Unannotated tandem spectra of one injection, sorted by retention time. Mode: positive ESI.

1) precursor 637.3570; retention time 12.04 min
mass | abundance
149.124 | 616
277.186 | 585
282.278 | 616
283.050 | 647
283.264 | 986
284.275 | 1601
310.283 | 708
313.117 | 585
333.867 | 616
418.290 | 708
494.038 | 585
534.744 | 585
577.337 | 1566
577.359 | 837
578.361 | 708
579.415 | 677
609.370 | 801
637.358 | 10000

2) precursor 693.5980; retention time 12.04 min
mass | abundance
86.099 | 5454
137.058 | 4544
172.973 | 4544
178.122 | 5454
223.880 | 4318
281.137 | 5682
309.275 | 9451
309.288 | 10000
365.135 | 4090
374.148 | 4090
389.251 | 5225
408.173 | 4318
436.832 | 4090
437.509 | 4318
478.232 | 5000
552.520 | 4090
553.526 | 6589
621.312 | 6138

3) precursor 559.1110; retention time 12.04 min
mass | abundance
167.130 | 8891
206.903 | 8520
253.142 | 6665
268.000 | 9262
279.163 | 8520
296.140 | 10000
298.933 | 8520
302.809 | 7036
339.019 | 6665
371.325 | 7036
441.383 | 8891
459.297 | 10000
489.327 | 6665
497.313 | 7778
519.084 | 7407
519.351 | 8891
542.444 | 6665
549.610 | 7407

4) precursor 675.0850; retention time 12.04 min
mass | abundance
182.969 | 7642
222.131 | 6175
229.193 | 5292
315.235 | 8817
321.171 | 5880
402.156 | 5880
434.180 | 6175
448.389 | 6175
472.762 | 5588
489.750 | 5880
492.701 | 7642
507.277 | 6175
523.356 | 6763
617.330 | 10000
619.144 | 5880
623.429 | 5880
628.699 | 6175
666.011 | 7642

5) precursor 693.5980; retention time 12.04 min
mass | abundance
172.078 | 4316
309.281 | 4316
311.289 | 4090
344.960 | 4545
367.208 | 4090
420.866 | 5455
457.303 | 5906
475.478 | 7045
513.030 | 4771
520.432 | 10000
552.518 | 4316
553.511 | 4090
554.068 | 4316
556.940 | 4090
637.361 | 6816
647.420 | 4090
653.151 | 4545
674.748 | 4545

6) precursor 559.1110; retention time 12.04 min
mass | abundance
141.035 | 4201
173.157 | 6599
218.092 | 10000
242.857 | 3800
243.164 | 3601
257.157 | 5000
280.126 | 3601
288.967 | 3999
337.238 | 6200
355.077 | 3601
412.122 | 5000
426.471 | 3601
476.307 | 5399
491.315 | 4801
496.370 | 3601
541.559 | 3999
542.277 | 4201
542.323 | 8796

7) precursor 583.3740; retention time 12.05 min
mass | abundance
73.032 | 1589
133.084 | 1018
145.130 | 2486
245.069 | 896
283.177 | 815
296.146 | 2731
351.234 | 774
374.185 | 774
385.200 | 938
389.226 | 1018
456.334 | 1060
465.100 | 856
500.047 | 978
505.913 | 815
513.235 | 1018
543.018 | 815
567.351 | 815
583.380 | 10000

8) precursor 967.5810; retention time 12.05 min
mass | abundance
484.893 | 9354
565.278 | 7740
581.423 | 10000
595.926 | 6453
659.000 | 5807
786.864 | 5807
852.293 | 5807
869.392 | 9354
869.539 | 5807
927.243 | 8066

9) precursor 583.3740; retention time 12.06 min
mass | abundance
73.036 | 4752
86.060 | 6252
89.061 | 9505
108.084 | 4502
197.077 | 7252
233.076 | 5252
237.056 | 6252
273.142 | 5500
303.996 | 7752
337.149 | 9505
341.799 | 10000
354.273 | 6500
355.927 | 4752
371.227 | 4752
371.242 | 5000
537.359 | 5752
543.026 | 5252
565.468 | 7005

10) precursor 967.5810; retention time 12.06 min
mass | abundance
235.015 | 3278
459.006 | 3115
513.280 | 10000
637.908 | 3770
782.726 | 4753
812.703 | 4918
837.181 | 2951
884.978 | 4099
943.749 | 3444

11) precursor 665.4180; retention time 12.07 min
mass | abundance
173.131 | 497
194.129 | 308
284.216 | 342
291.001 | 411
321.161 | 308
335.212 | 548
339.248 | 308
435.421 | 428
448.366 | 445
468.297 | 394
477.338 | 770
491.330 | 394
504.774 | 342
552.236 | 359
626.916 | 342
628.071 | 531
637.594 | 325
665.424 | 10000

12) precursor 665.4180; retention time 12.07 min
mass | abundance
105.067 | 680
263.239 | 756
271.212 | 1020
291.094 | 718
315.189 | 794
383.226 | 944
384.060 | 756
406.276 | 1095
413.930 | 794
433.318 | 680
462.304 | 1058
463.874 | 1511
491.317 | 1549
545.990 | 756
609.345 | 944
621.030 | 680
648.574 | 1171
665.409 | 10000

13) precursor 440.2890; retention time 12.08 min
mass | abundance
107.054 | 2525
107.078 | 2651
109.103 | 2904
146.096 | 3157
149.134 | 2525
224.978 | 3912
240.950 | 2904
244.181 | 3659
246.189 | 2651
335.130 | 3280
355.057 | 2651
355.911 | 3030
358.160 | 3407
379.225 | 6060
384.266 | 10000
394.298 | 3030
423.319 | 7066
440.291 | 5692

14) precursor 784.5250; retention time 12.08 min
mass | abundance
125.003 | 261
184.067 | 384
184.080 | 1110
185.075 | 124
302.197 | 192
397.308 | 130
438.246 | 185
456.145 | 165
550.120 | 172
609.341 | 124
637.379 | 165
670.839 | 124
675.587 | 233
681.893 | 124
702.919 | 213
769.968 | 385
771.478 | 151
784.528 | 10000

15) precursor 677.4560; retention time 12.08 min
mass | abundance
210.104 | 933
216.057 | 638
217.101 | 589
226.917 | 540
262.171 | 589
308.982 | 466
335.252 | 786
350.709 | 466
382.667 | 466
415.973 | 540
441.783 | 442
472.980 | 663
587.937 | 442
603.418 | 515
636.403 | 663
637.377 | 442
677.456 | 10000

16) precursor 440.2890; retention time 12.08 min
mass | abundance
90.062 | 3926
95.085 | 8215
123.112 | 3570
137.065 | 6248
144.926 | 7141
151.144 | 4107
189.041 | 3926
213.063 | 4107
242.971 | 4641
246.188 | 5534
254.166 | 5000
303.022 | 4641
356.234 | 4285
381.342 | 3748
394.304 | 10000
399.277 | 7675
422.313 | 8926
440.288 | 8215

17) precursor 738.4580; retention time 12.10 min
mass | abundance
82.949 | 4761
124.085 | 4285
301.078 | 7141
372.292 | 4521
441.304 | 7380
467.823 | 7620
494.978 | 5000
506.809 | 5711
513.597 | 6901
538.754 | 4521
555.984 | 5711
637.904 | 8810
674.235 | 4285
697.404 | 6190
698.389 | 5475
704.373 | 10000

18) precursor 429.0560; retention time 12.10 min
mass | abundance
80.029 | 2307
111.115 | 2136
149.134 | 1879
161.123 | 2136
176.119 | 2735
179.044 | 1709
190.158 | 1879
226.967 | 4016
231.063 | 2221
231.153 | 10000
251.192 | 3247
258.709 | 2649
341.011 | 3844
341.031 | 2051
388.272 | 2221
388.335 | 2051
389.279 | 2819
412.289 | 1794

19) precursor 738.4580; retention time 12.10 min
mass | abundance
80.056 | 7568
134.087 | 5946
432.752 | 5406
583.274 | 8381
608.262 | 5406
623.210 | 6216
633.405 | 4867
635.393 | 5676
698.423 | 10000
711.423 | 4867

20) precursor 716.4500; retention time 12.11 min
mass | abundance
133.094 | 221
175.104 | 214
256.137 | 153
281.185 | 260
327.921 | 168
336.945 | 191
346.261 | 153
417.185 | 153
440.170 | 191
484.926 | 160
575.498 | 336
576.535 | 443
624.881 | 153
626.069 | 420
648.158 | 153
649.453 | 183
671.830 | 221
716.460 | 10000

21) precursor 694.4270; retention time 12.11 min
mass | abundance
195.103 | 3858
256.818 | 5086
379.320 | 3331
415.204 | 3507
419.160 | 3156
437.200 | 3156
503.790 | 3331
516.323 | 5262
522.827 | 3331
552.141 | 3156
559.988 | 4209
565.305 | 3156
575.363 | 10000
609.336 | 3682
629.216 | 3331
635.354 | 3156
677.476 | 3156

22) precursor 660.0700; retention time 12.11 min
mass | abundance
117.080 | 4427
132.873 | 3279
172.110 | 10000
186.133 | 6723
207.133 | 3935
247.059 | 3279
306.234 | 7377
315.159 | 3279
341.056 | 5739
369.039 | 3279
386.025 | 3442
389.319 | 3116
428.239 | 5412
435.314 | 3935
491.297 | 4098
492.289 | 3935
592.305 | 3442
638.326 | 6231

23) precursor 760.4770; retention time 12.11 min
mass | abundance
248.077 | 1588
421.299 | 1747
452.951 | 1429
511.274 | 1429
529.044 | 1509
701.410 | 1667
732.116 | 2462
760.477 | 10000

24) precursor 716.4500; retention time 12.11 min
mass | abundance
133.078 | 3000
166.008 | 3167
177.112 | 3833
273.104 | 3333
281.182 | 3499
401.763 | 3499
445.340 | 3999
486.228 | 3333
494.169 | 5000
527.381 | 3000
547.413 | 10000
574.170 | 5000
575.511 | 3000
639.235 | 4333
653.433 | 3167
675.285 | 3167
700.470 | 3667

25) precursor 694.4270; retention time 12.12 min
mass | abundance
130.043 | 2763
229.156 | 2632
310.283 | 3027
331.232 | 3290
341.665 | 2763
388.265 | 2368
409.200 | 2368
413.405 | 2632
515.341 | 10000
564.789 | 2632
566.343 | 2500
613.387 | 4605
637.458 | 4078
650.455 | 2500
652.486 | 2632
654.953 | 3027
678.493 | 2632
691.296 | 2763

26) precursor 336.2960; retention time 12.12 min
mass | abundance
69.070 | 2284
81.071 | 10000
83.086 | 3364
93.070 | 2603
95.085 | 8809
95.093 | 1877
105.076 | 1893
107.086 | 3965
109.104 | 9619
111.084 | 2297
119.086 | 3599
121.103 | 3000
123.117 | 4648
133.103 | 4097
135.115 | 5142
137.134 | 3621
147.116 | 2377
319.304 | 1965

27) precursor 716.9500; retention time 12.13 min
mass | abundance
233.166 | 634
265.168 | 634
303.104 | 634
397.223 | 1057
399.848 | 634
412.084 | 1163
477.498 | 880
519.300 | 704
534.819 | 845
575.504 | 1479
577.171 | 704
577.520 | 10000
582.987 | 880
612.212 | 810
625.041 | 3981
636.513 | 704
657.439 | 810
676.326 | 1197

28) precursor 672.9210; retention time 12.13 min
mass | abundance
133.085 | 3618
164.112 | 5172
186.123 | 5343
212.967 | 6379
265.921 | 3447
268.986 | 3447
388.729 | 4311
426.926 | 6032
429.153 | 3275
511.294 | 3618
527.311 | 4311
530.521 | 10000
567.041 | 4136
587.143 | 5515
595.408 | 5861
619.001 | 4136
632.963 | 6550
661.917 | 7586

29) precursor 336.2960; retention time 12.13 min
mass | abundance
67.056 | 1996
81.071 | 6733
83.090 | 2288
91.054 | 2386
93.070 | 2532
95.084 | 5312
95.091 | 5244
97.106 | 2847
105.072 | 2303
107.085 | 3218
109.102 | 10000
121.102 | 5562
123.118 | 2203
133.102 | 3511
135.118 | 2346
137.130 | 1780
161.136 | 2373
319.304 | 2793

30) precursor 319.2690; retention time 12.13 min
mass | abundance
67.055 | 2722
79.051 | 1897
79.062 | 990
81.070 | 5820
81.074 | 2754
91.057 | 1024
93.071 | 1208
94.074 | 1091
95.086 | 10000
105.076 | 1360
107.084 | 1510
109.099 | 2751
119.086 | 1021
121.105 | 1108
133.098 | 974
151.159 | 956
161.134 | 1041
250.223 | 889

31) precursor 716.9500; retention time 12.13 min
mass | abundance
243.055 | 1579
256.968 | 3216
274.152 | 1930
308.184 | 1404
459.790 | 1170
481.222 | 1287
514.917 | 1170
517.329 | 1345
577.526 | 10000
601.448 | 1404
619.467 | 1170
626.094 | 1111
645.390 | 1404
656.433 | 1287
670.417 | 5789
675.560 | 1696
676.991 | 1228
687.572 | 1638

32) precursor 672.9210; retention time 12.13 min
mass | abundance
59.059 | 5788
89.067 | 7894
102.067 | 7894
162.130 | 9208
219.064 | 5525
243.948 | 6576
393.267 | 5788
430.737 | 5525
468.138 | 8682
470.762 | 5525
491.774 | 7106
513.245 | 10000
542.665 | 5525
589.141 | 5788
607.547 | 6839
631.335 | 6314
632.116 | 9475
651.437 | 5263

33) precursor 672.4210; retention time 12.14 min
mass | abundance
149.042 | 5348
162.090 | 7209
170.118 | 7209
181.080 | 6508
187.136 | 4882
265.178 | 5348
283.183 | 5348
327.214 | 5578
363.194 | 4882
388.241 | 8369
395.326 | 5813
452.513 | 5578
455.158 | 5118
459.286 | 9535
530.323 | 5813
611.196 | 5118
620.423 | 7674
636.454 | 10000

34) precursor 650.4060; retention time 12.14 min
mass | abundance
200.861 | 3522
208.170 | 10000
239.131 | 2818
265.142 | 2959
306.224 | 2818
316.882 | 3663
323.296 | 3381
343.244 | 3522
344.884 | 3522
355.340 | 3100
448.207 | 3522
456.996 | 2959
469.317 | 3381
483.036 | 7185
498.248 | 7185
521.364 | 6059
586.374 | 3381
636.445 | 3381

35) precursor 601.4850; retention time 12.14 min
mass | abundance
100.086 | 2319
134.094 | 5125
145.119 | 4149
222.143 | 2684
264.176 | 10000
265.174 | 2930
351.030 | 2563
396.229 | 2807
403.230 | 2563
416.257 | 6407
425.133 | 3540
441.746 | 2930
463.346 | 3661
472.371 | 2441
478.131 | 2684
490.306 | 3418
540.286 | 2684
541.474 | 4272

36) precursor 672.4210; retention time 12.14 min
mass | abundance
151.147 | 2857
238.821 | 3077
291.118 | 3736
301.071 | 2747
313.269 | 2308
357.164 | 2308
364.946 | 2198
391.242 | 2308
404.043 | 3956
416.123 | 2198
459.290 | 10000
572.960 | 2747
581.399 | 4176
585.222 | 2637
615.314 | 2308
619.022 | 3187
619.851 | 2418
620.358 | 2527

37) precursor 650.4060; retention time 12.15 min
mass | abundance
223.099 | 10000
252.852 | 9068
356.135 | 5582
359.216 | 4881
367.266 | 5116
368.170 | 5582
393.066 | 4418
430.927 | 4881
436.400 | 6044
479.027 | 8837
526.336 | 7905
562.406 | 6510
573.362 | 5813
576.537 | 8605
602.771 | 4418
609.251 | 5813
632.592 | 7905
641.447 | 4650

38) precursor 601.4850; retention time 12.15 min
mass | abundance
133.089 | 4599
166.079 | 4399
175.065 | 4001
177.117 | 4001
243.161 | 5802
243.265 | 5401
253.194 | 3600
264.171 | 3600
327.079 | 3600
346.169 | 3600
369.236 | 10000
413.006 | 4001
416.248 | 5000
442.942 | 3600
447.383 | 6398
491.341 | 4001
560.341 | 3600
579.159 | 9399

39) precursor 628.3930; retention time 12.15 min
mass | abundance
133.095 | 10000
175.966 | 6363
260.132 | 3788
263.014 | 2880
355.066 | 3939
415.245 | 3031
415.267 | 4698
429.784 | 4241
468.163 | 2727
468.350 | 2880
478.857 | 3031
496.253 | 4241
498.881 | 4090
521.333 | 4849
553.589 | 3486
579.371 | 3182
588.043 | 4396
610.565 | 3637

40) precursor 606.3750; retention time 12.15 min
mass | abundance
102.066 | 10000
133.090 | 3158
137.134 | 3509
249.107 | 3158
275.937 | 3684
277.225 | 3509
322.792 | 3333
337.157 | 4387
353.166 | 3684
363.269 | 3862
407.124 | 5791
461.329 | 3158
486.340 | 5089
505.354 | 3158
524.919 | 3509
549.395 | 9652
563.383 | 4738
592.187 | 8596

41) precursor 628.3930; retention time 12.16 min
mass | abundance
133.088 | 5247
224.173 | 5900
254.990 | 3771
328.238 | 4100
359.216 | 4426
361.202 | 5576
372.920 | 4262
388.231 | 4918
432.018 | 5082
436.246 | 3771
451.553 | 6065
522.259 | 3606
553.104 | 10000
566.398 | 4591

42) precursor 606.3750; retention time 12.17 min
mass | abundance
80.056 | 2667
215.112 | 2667
218.085 | 2555
237.154 | 4110
245.104 | 3000
262.188 | 2334
273.096 | 5000
316.181 | 2334
334.188 | 7888
354.006 | 3445
435.857 | 3668
438.380 | 4334
438.890 | 2667
486.373 | 2334
487.747 | 4779
495.557 | 4890
567.316 | 2555
589.345 | 10000

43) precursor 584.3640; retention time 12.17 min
mass | abundance
89.060 | 5368
89.066 | 10000
133.099 | 6812
146.092 | 8261
173.025 | 4954
177.105 | 4130
231.073 | 4747
238.157 | 5161
315.150 | 4337
343.175 | 6812
361.131 | 6398
371.277 | 5368
516.837 | 4130
538.080 | 3923
538.383 | 5368
548.383 | 4130
556.335 | 5161
567.394 | 4337

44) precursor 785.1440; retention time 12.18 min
mass | abundance
184.070 | 817
185.063 | 398
192.005 | 565
397.146 | 419
489.261 | 398
492.774 | 398
496.053 | 544
555.371 | 461
563.343 | 523
578.561 | 502
596.037 | 377
722.198 | 502
723.024 | 523
729.461 | 565
747.450 | 439
785.138 | 10000

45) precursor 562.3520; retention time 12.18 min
mass | abundance
121.102 | 6305
194.088 | 8260
228.198 | 5000
230.125 | 4349
250.139 | 9784
251.150 | 5000
259.163 | 5000
343.079 | 10000
381.009 | 8699
425.329 | 4565
429.200 | 4565
431.447 | 4565
432.964 | 5870
439.811 | 8260
463.322 | 4349
529.547 | 8483
545.482 | 5435
552.713 | 4349

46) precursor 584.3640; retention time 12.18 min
mass | abundance
115.076 | 5510
206.151 | 6120
223.153 | 4897
253.213 | 7547
288.201 | 7754
301.100 | 4284
324.165 | 6934
372.224 | 4693
387.295 | 9794
417.130 | 4897
426.944 | 10000
440.260 | 6734
477.022 | 4490
496.418 | 5713
524.296 | 6120
527.755 | 4693
548.614 | 8774
573.697 | 5713

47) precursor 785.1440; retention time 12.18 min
mass | abundance
184.071 | 1954
210.933 | 456
263.166 | 380
309.223 | 361
574.383 | 399
592.600 | 1255
693.873 | 418
702.963 | 456
739.412 | 342
753.483 | 361
768.051 | 380
780.538 | 742
785.148 | 10000

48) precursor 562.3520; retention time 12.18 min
mass | abundance
98.923 | 3667
156.026 | 3333
165.078 | 4165
195.097 | 2999
231.131 | 5334
250.142 | 3667
266.953 | 3333
395.215 | 3833
411.297 | 3333
414.055 | 4000
429.272 | 3166
433.293 | 4499
433.314 | 10000
439.802 | 6665
440.693 | 4000
517.361 | 3333
521.403 | 4165
551.867 | 5499

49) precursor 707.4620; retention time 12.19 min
mass | abundance
171.066 | 7379
234.152 | 3936
258.049 | 5412
274.168 | 3443
289.022 | 3936
309.284 | 3115
361.762 | 3279
371.048 | 3443
385.248 | 3279
438.341 | 3279
460.277 | 10000
533.372 | 3279
566.482 | 3608
605.540 | 5247
662.299 | 4098
662.427 | 3772
670.441 | 4426
689.634 | 3936

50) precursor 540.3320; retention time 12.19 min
mass | abundance
89.061 | 3909
128.072 | 3072
133.083 | 3298
133.088 | 10000
137.134 | 2653
156.137 | 3352
177.106 | 2653
177.120 | 7125
205.032 | 2793
206.123 | 3352
283.183 | 3212
319.261 | 3492
327.204 | 2793
383.263 | 2653
395.255 | 6983
481.319 | 3771
497.106 | 3492
500.396 | 6424

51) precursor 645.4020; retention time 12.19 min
mass | abundance
140.083 | 830
264.136 | 340
353.916 | 377
392.282 | 453
405.132 | 528
432.268 | 453
459.273 | 377
491.272 | 453
547.397 | 509
562.302 | 471
562.373 | 754
564.948 | 377
604.410 | 359
645.408 | 10000

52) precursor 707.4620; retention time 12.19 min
mass | abundance
189.155 | 7856
193.128 | 4107
238.815 | 6070
297.072 | 3572
307.258 | 3928
354.216 | 3572
363.006 | 10000
364.957 | 4463
449.079 | 3749
477.181 | 3572
545.399 | 3572
551.333 | 3572
618.955 | 3572
637.466 | 3572
674.918 | 5891
686.124 | 5000
690.431 | 3928
703.889 | 3572

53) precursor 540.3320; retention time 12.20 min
mass | abundance
89.059 | 2334
133.089 | 2112
134.091 | 2334
134.993 | 2556
176.996 | 2000
178.084 | 2666
189.989 | 2000
201.901 | 2334
283.169 | 2112
284.296 | 3112
327.190 | 2222
341.154 | 2112
343.775 | 2888
395.260 | 2222
397.246 | 2666
442.257 | 10000
496.328 | 2556
499.272 | 4777

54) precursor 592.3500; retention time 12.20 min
mass | abundance
141.169 | 1792
142.938 | 5189
163.068 | 1699
239.089 | 1699
240.965 | 2075
284.230 | 2546
320.213 | 2075
325.273 | 2264
353.211 | 2169
387.897 | 10000
438.232 | 1887
457.108 | 2546
551.265 | 2359
575.234 | 2641
592.359 | 8987

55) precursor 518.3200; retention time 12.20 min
mass | abundance
111.121 | 4126
146.991 | 3174
147.060 | 5715
161.019 | 6348
253.154 | 4443
272.179 | 4126
277.114 | 3174
292.137 | 3492
296.252 | 3016
341.187 | 3016
428.214 | 4763
445.404 | 3808
461.292 | 3174
461.313 | 10000
463.249 | 7142
471.387 | 4763
474.325 | 3174
478.414 | 3334

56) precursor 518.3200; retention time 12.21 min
mass | abundance
71.088 | 5601
125.132 | 4000
177.024 | 4801
177.093 | 4399
205.022 | 3600
232.170 | 4801
246.043 | 4598
247.145 | 4000
265.171 | 4598
311.962 | 4801
321.169 | 10000
337.254 | 6798
391.361 | 3799
420.337 | 6599
463.263 | 3799
477.252 | 4000
501.277 | 4399
501.380 | 5601

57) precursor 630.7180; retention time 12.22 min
mass | abundance
279.150 | 6363
293.158 | 5455
314.254 | 5455
333.143 | 10000
342.864 | 8786
347.215 | 6363
360.910 | 5455
427.222 | 5756
428.805 | 7274
431.095 | 5455
432.212 | 9696
454.864 | 6363
487.079 | 5455
507.309 | 6059
514.974 | 5756
630.719 | 6363

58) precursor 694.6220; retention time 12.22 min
mass | abundance
117.085 | 897
225.109 | 946
275.104 | 1046
309.276 | 6579
309.291 | 3039
311.292 | 5737
311.303 | 10000
312.294 | 897
327.144 | 1046
333.213 | 1195
343.129 | 1743
416.364 | 2241
443.985 | 897
566.486 | 1544
578.211 | 996
609.921 | 946
619.558 | 1295
645.378 | 1246

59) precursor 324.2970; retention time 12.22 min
mass | abundance
86.065 | 487
242.246 | 10000
242.257 | 8145
243.252 | 1678

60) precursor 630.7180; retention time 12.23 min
mass | abundance
107.084 | 7225
128.004 | 5000
147.126 | 9171
178.119 | 5556
224.071 | 5556
233.144 | 6667
325.069 | 5556
343.021 | 6114
490.305 | 5000
492.288 | 6667
534.340 | 6667
544.334 | 6390
568.348 | 5000
587.411 | 5000
603.327 | 6667
604.673 | 10000

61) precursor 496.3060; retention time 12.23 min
mass | abundance
133.086 | 6824
160.105 | 2856
200.856 | 4285
211.144 | 3175
255.097 | 2856
267.057 | 2856
286.145 | 3333
297.182 | 3651
322.239 | 3968
325.199 | 3808
329.191 | 4442
357.154 | 2856
381.275 | 10000
433.404 | 4603
449.388 | 3968
480.165 | 2856

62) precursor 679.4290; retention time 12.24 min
mass | abundance
101.091 | 5133
145.099 | 4863
183.181 | 4863
197.050 | 5676
226.955 | 5133
284.304 | 8648
353.171 | 5406
398.275 | 7295
423.202 | 5676
446.839 | 7029
491.328 | 8921
491.347 | 10000
520.760 | 8108
540.357 | 9460
597.375 | 5676
616.141 | 5133
619.431 | 7295
666.472 | 6216

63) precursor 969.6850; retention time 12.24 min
mass | abundance
123.939 | 351
152.105 | 488
442.399 | 703
459.225 | 390
507.093 | 410
517.151 | 351
592.320 | 351
607.827 | 351
656.885 | 410
797.845 | 370
820.941 | 527
830.998 | 429
952.735 | 351
969.672 | 10000

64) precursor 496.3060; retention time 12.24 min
mass | abundance
89.066 | 3636
116.056 | 2000
127.115 | 3271
133.083 | 2181
177.117 | 3636
225.124 | 2181
239.152 | 1818
273.116 | 3182
283.173 | 10000
284.174 | 1818
291.876 | 2000
295.202 | 2454
322.119 | 2181
349.343 | 1909
381.296 | 2817
397.194 | 2272
433.362 | 2181
455.347 | 1909

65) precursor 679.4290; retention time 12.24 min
mass | abundance
184.089 | 134
221.132 | 168
279.062 | 208
284.239 | 134
401.295 | 174
407.079 | 161
423.180 | 174
450.838 | 161
460.251 | 168
487.120 | 214
509.344 | 147
608.441 | 141
631.442 | 342
639.922 | 141
640.389 | 168
645.408 | 214
666.710 | 127
679.438 | 10000

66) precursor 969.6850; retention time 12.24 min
mass | abundance
242.846 | 247
570.852 | 247
606.900 | 269
642.379 | 202
680.164 | 213
775.971 | 202
787.178 | 213
806.944 | 280
864.508 | 235
883.458 | 202
902.599 | 258
929.941 | 314
969.674 | 10000

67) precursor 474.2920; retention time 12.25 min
mass | abundance
80.949 | 5194
83.088 | 3847
119.081 | 5194
133.994 | 3462
155.108 | 5194
163.001 | 4232
169.045 | 3656
236.239 | 5194
290.113 | 4038
336.676 | 4232
351.801 | 5194
352.836 | 4618
370.048 | 6347
402.311 | 5385
426.339 | 3656
433.293 | 3462
450.416 | 10000
458.318 | 3656

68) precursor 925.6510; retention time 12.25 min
mass | abundance
243.941 | 427
617.335 | 498
622.827 | 498
626.994 | 498
640.340 | 498
665.515 | 427
758.492 | 925
769.567 | 427
925.662 | 10000

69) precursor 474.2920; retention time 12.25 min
mass | abundance
89.063 | 6316
160.024 | 5787
160.041 | 7895
175.038 | 5000
177.036 | 5526
189.014 | 5000
213.061 | 8681
230.127 | 5263
234.063 | 7629
257.196 | 8947
339.210 | 5526
359.987 | 6050
371.196 | 9474
393.224 | 9208
433.257 | 10000
433.348 | 6842
444.135 | 6316
447.247 | 5000

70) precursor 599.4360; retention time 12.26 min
mass | abundance
89.057 | 441
131.072 | 331
140.070 | 283
221.118 | 346
232.089 | 283
246.011 | 331
291.174 | 315
297.959 | 472
301.135 | 299
365.221 | 283
385.199 | 283
401.209 | 299
422.874 | 283
515.347 | 283
526.339 | 346
554.445 | 346
585.106 | 425
599.441 | 10000

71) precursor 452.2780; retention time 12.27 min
mass | abundance
89.063 | 3167
133.083 | 4166
133.091 | 4667
159.115 | 4667
161.120 | 3665
182.085 | 3500
217.108 | 4667
222.885 | 10000
256.302 | 4166
259.005 | 4667
259.094 | 3334
305.207 | 3334
311.204 | 3833
389.162 | 3167
394.311 | 3334
407.220 | 8497
411.332 | 5333
435.162 | 5501

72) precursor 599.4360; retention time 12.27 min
mass | abundance
57.032 | 260
134.997 | 219
242.063 | 239
324.893 | 250
329.266 | 385
339.813 | 208
341.899 | 833
349.269 | 312
367.216 | 208
377.118 | 271
403.334 | 437
410.409 | 208
415.274 | 271
453.356 | 396
483.077 | 343
559.332 | 354
582.401 | 219
599.444 | 10000

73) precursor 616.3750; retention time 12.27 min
mass | abundance
154.141 | 5714
251.146 | 5427
265.096 | 6285
305.200 | 10000
345.237 | 5998
402.246 | 7997
445.237 | 5427
457.111 | 5140
468.066 | 5714
487.141 | 5998
504.307 | 7430
533.259 | 5427
559.299 | 5140
559.341 | 5140
576.344 | 5998
596.633 | 7997
598.349 | 8571
599.239 | 5714

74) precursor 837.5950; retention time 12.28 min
mass | abundance
152.050 | 127
341.124 | 100
498.894 | 122
512.340 | 255
572.813 | 116
593.186 | 111
616.381 | 100
663.905 | 133
690.261 | 116
713.027 | 111
779.248 | 188
796.518 | 116
800.303 | 105
803.507 | 166
805.518 | 166
819.426 | 100
837.591 | 10000

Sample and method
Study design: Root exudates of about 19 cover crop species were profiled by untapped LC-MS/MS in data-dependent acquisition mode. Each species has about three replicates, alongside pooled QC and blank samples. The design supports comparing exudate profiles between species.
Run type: blank
Data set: CoverCrop RootExudates LCMS/MS DDA
Tags: cover crops
